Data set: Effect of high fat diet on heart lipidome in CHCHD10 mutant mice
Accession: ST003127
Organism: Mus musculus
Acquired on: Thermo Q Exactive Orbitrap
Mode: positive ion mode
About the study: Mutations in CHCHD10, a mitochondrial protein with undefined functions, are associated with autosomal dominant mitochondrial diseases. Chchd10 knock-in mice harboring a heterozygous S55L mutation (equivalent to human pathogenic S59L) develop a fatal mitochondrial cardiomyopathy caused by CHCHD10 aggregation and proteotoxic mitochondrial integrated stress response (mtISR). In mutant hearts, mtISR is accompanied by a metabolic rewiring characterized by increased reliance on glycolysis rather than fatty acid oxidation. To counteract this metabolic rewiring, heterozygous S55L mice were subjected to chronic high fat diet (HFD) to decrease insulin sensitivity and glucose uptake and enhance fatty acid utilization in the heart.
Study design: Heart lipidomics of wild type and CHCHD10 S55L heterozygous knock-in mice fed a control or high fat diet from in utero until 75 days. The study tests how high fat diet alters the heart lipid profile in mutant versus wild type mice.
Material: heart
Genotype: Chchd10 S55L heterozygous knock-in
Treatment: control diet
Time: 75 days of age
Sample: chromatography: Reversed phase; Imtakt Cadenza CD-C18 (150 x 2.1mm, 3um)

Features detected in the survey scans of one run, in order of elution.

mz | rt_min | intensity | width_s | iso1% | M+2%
808.7025 | 22.68 | 7.4e5 | 46 | - | -
651.5904 | 22.68 | 6.9e5 | 9 | - | -
814.6327 | 22.68 | 6.7e5 | 12 | - | -
658.6471 | 22.68 | 6.4e5 | 12 | 49 | -
813.6177 | 22.68 | 5.4e5 | 21 | - | -
702.6367 | 22.68 | 4.9e5 | 14 | - | -
683.6730 | 22.68 | 4.3e5 | 7 | - | -
613.5564 | 22.68 | 3.9e5 | 7 | - | -
643.5287 | 22.68 | 3.9e5 | 6 | - | -
610.5396 | 22.68 | 3.5e5 | 17 | - | -
755.6546 | 22.68 | 3.0e5 | 7 | - | -
720.6496 | 22.70 | 1.8e6 | 8 | 50 | 11
583.5665 | 22.70 | 1.4e6 | 8 | 45 | -
712.6809 | 22.70 | 6.4e5 | 9 | 59 | -
1010.8133 | 22.70 | 6.4e5 | 8 | 58 | -
661.9515 | 22.70 | 4.3e5 | 75 | - | -
482.4047 | 22.70 | 3.3e5 | 6 | - | -
314.2767 | 22.70 | 2.8e5 | 8 | - | -
862.7482 | 22.72 | 5.5e6 | 37 | 62 | -
836.7326 | 22.72 | 4.2e6 | 30 | 68 | -
609.5815 | 22.72 | 2.4e6 | 8 | 46 | -
878.7431 | 22.72 | 2.3e6 | 10 | 56 | -
591.5708 | 22.72 | 1.9e6 | 9 | 44 | -
565.5543 | 22.72 | 1.8e6 | 7 | 47 | -
676.6586 | 22.72 | 1.2e6 | 13 | 66 | -
587.5043 | 22.72 | 1.0e6 | 9 | 48 | -
886.7488 | 22.72 | 8.9e5 | 21 | 63 | -
912.7635 | 22.72 | 5.2e5 | 17 | 76 | -
820.7022 | 22.72 | 3.6e5 | 6 | - | -
859.4874 | 22.72 | 3.2e5 | 6 | - | -
933.7915 | 22.72 | 2.8e5 | 9 | - | -
930.7241 | 22.72 | 2.7e5 | 16 | - | -
670.5974 | 22.74 | 4.5e6 | 9 | 49 | 8
737.7484 | 22.74 | 3.0e6 | 8 | 58 | 14
751.7644 | 22.74 | 3.0e6 | 7 | 66 | 18
1058.8356 | 22.74 | 2.3e6 | 8 | 74 | 34
694.6808 | 22.74 | 2.2e6 | 7 | 43 | -
708.6969 | 22.74 | 1.4e6 | 9 | 46 | -
614.6228 | 22.74 | 1.4e6 | 7 | 58 | -
723.7323 | 22.74 | 1.3e6 | 7 | 57 | -
